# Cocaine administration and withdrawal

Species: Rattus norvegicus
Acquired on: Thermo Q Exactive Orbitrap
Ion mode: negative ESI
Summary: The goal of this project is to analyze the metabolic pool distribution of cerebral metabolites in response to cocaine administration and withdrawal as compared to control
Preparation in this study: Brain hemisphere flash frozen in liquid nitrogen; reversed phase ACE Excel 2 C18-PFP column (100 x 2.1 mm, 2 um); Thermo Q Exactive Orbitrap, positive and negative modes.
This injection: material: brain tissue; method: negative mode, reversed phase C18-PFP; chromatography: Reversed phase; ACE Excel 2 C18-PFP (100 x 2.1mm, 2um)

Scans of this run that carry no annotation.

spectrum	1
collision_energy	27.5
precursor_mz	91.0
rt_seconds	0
MZ|I(rel)
59.0|0.03
70.8|0.06
88.9|0.03
91.0|1.00

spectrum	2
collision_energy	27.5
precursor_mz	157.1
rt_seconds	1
MZ|I(rel)
71.0|0.01
95.1|0.01
97.0|0.01
99.1|0.02
111.0|0.01
112.0|0.01
113.0|0.08
127.1|0.01
138.4|0.04
139.1|0.04
139.9|0.01
157.1|1.00

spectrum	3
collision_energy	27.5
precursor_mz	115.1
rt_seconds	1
MZ|I(rel)
70.9|0.01
97.0|0.02
114.9|1.00

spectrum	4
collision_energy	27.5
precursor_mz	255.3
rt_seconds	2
MZ|I(rel)
127.8|0.02
139.1|0.04
181.1|0.06
184.3|0.03
192.3|0.03
193.2|0.07
195.2|0.03
210.9|0.26
212.3|0.10
213.2|0.02
232.1|0.02
233.0|0.18
235.9|0.15
236.9|1.00
239.1|0.03
245.9|0.11
255.5|0.19

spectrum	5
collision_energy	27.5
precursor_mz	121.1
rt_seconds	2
MZ|I(rel)
77.0|0.03
121.0|1.00

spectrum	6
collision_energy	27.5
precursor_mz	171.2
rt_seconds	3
MZ|I(rel)
55.0|0.01
59.1|0.01
71.0|0.02
83.0|0.02
106.2|0.01
109.1|0.03
111.2|0.02
112.9|0.02
125.1|0.19
126.3|0.13
127.2|0.25
128.0|0.05
135.2|0.02
143.0|0.03
152.0|0.06
153.1|0.11
154.0|0.01
171.1|1.00

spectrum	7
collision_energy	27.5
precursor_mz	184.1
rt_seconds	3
MZ|I(rel)
88.9|0.49
93.1|0.08
98.0|0.08
101.0|0.32
113.1|0.05
121.1|0.10
125.1|0.04
139.0|1.00
140.0|0.16
141.1|0.27
143.2|0.04
153.1|0.12
156.1|0.10
165.0|0.77
166.0|0.04
167.1|0.30
168.9|0.05
175.1|0.07

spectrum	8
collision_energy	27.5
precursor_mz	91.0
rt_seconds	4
MZ|I(rel)
59.0|0.04
70.9|0.07
75.1|0.01
89.0|0.02
90.9|1.00

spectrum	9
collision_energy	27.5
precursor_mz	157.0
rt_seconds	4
MZ|I(rel)
83.0|0.01
85.1|0.01
94.9|0.01
98.1|0.01
100.9|0.01
111.0|0.01
112.9|0.08
126.9|0.01
128.9|0.01
139.0|0.05
157.1|1.00

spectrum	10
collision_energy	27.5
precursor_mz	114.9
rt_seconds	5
MZ|I(rel)
58.9|0.01
71.0|0.01
115.0|1.00

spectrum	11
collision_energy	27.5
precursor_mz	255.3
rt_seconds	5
MZ|I(rel)
113.1|0.07
137.1|0.03
199.0|0.05
211.1|0.08
212.0|0.02
213.3|0.02
224.3|0.05
228.7|0.02
234.3|0.02
235.8|0.12
236.9|1.00
237.9|0.21
240.1|0.03
241.5|0.09
246.0|0.04
255.3|0.17

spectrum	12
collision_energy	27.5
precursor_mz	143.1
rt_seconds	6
MZ|I(rel)
59.2|0.01
74.0|0.01
87.0|0.01
97.1|0.01
98.9|0.05
113.1|0.01
115.0|0.02
124.9|0.04
143.1|1.00

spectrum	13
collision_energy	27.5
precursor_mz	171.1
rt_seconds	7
MZ|I(rel)
59.0|0.02
69.0|0.01
71.9|0.01
74.9|0.01
101.0|0.02
106.0|0.03
108.5|0.04
110.0|0.01
111.1|0.04
112.9|0.03
125.1|0.02
126.1|0.05
127.0|0.24
141.0|0.03
151.9|0.01
153.0|0.20
154.0|0.04
171.0|1.00

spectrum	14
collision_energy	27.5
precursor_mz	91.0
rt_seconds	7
MZ|I(rel)
59.0|0.04
70.9|0.05
89.0|0.03
91.0|1.00

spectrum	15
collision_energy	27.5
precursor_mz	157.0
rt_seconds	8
MZ|I(rel)
95.2|0.01
99.1|0.01
111.0|0.01
112.0|0.01
113.1|0.04
138.9|0.07
157.1|1.00

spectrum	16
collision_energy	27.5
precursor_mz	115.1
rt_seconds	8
MZ|I(rel)
70.9|0.02
115.0|1.00

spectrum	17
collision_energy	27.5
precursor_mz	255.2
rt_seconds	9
MZ|I(rel)
122.6|0.02
147.1|0.03
167.9|0.02
192.2|0.07
193.1|0.05
195.2|0.05
211.2|0.06
223.3|0.02
236.0|0.19
237.0|1.00
238.0|0.17
245.5|0.03
255.0|0.19

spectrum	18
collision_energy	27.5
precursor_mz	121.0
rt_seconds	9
MZ|I(rel)
76.9|0.03
93.1|0.01
120.9|1.00

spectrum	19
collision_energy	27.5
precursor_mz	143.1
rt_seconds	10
MZ|I(rel)
86.9|0.01
97.1|0.02
98.9|0.02
114.1|0.01
124.9|0.05
143.0|1.00

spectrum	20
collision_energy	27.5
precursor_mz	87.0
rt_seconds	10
MZ|I(rel)
87.0|1.00

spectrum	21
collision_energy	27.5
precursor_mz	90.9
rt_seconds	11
MZ|I(rel)
59.1|0.04
70.9|0.06
88.9|0.03
91.0|1.00

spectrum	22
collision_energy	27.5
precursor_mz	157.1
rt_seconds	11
MZ|I(rel)
71.0|0.01
82.1|0.01
112.9|0.11
129.0|0.01
139.0|0.05
157.1|1.00

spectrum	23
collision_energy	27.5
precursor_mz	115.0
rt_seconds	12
MZ|I(rel)
70.9|0.01
72.1|0.01
96.9|0.01
115.1|1.00

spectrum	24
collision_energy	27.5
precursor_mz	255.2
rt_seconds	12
MZ|I(rel)
110.8|0.03
149.1|0.07
181.1|0.03
183.2|0.05
193.3|0.05
209.2|0.04
210.9|0.10
224.0|0.06
231.9|0.04
234.0|0.02
236.9|1.00
237.7|0.07
255.2|0.16

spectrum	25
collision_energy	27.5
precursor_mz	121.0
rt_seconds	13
MZ|I(rel)
77.0|0.05
121.0|1.00

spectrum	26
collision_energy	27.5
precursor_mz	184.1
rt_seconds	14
MZ|I(rel)
57.0|0.03
72.9|0.04
89.0|0.34
92.9|0.06
97.0|0.04
109.0|0.07
113.2|0.09
120.9|0.03
125.1|0.04
139.1|1.00
140.1|0.16
141.0|0.17
144.8|0.05
156.0|0.11
164.9|0.40
166.1|0.10
167.0|0.06
184.2|0.03

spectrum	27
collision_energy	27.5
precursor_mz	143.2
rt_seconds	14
MZ|I(rel)
80.9|0.01
86.9|0.01
99.0|0.04
99.9|0.01
113.4|0.01
114.1|0.02
115.1|0.02
116.0|0.01
125.1|0.05
143.0|1.00

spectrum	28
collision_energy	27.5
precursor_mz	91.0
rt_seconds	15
MZ|I(rel)
59.0|0.03
71.0|0.05
88.9|0.03
90.9|1.00

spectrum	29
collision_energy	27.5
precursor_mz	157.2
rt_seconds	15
MZ|I(rel)
87.1|0.01
95.0|0.01
97.1|0.01
110.9|0.03
112.0|0.02
113.0|0.08
139.0|0.06
157.0|1.00

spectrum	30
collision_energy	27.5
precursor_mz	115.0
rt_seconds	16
MZ|I(rel)
71.1|0.01
86.9|0.01
97.0|0.01
115.1|1.00
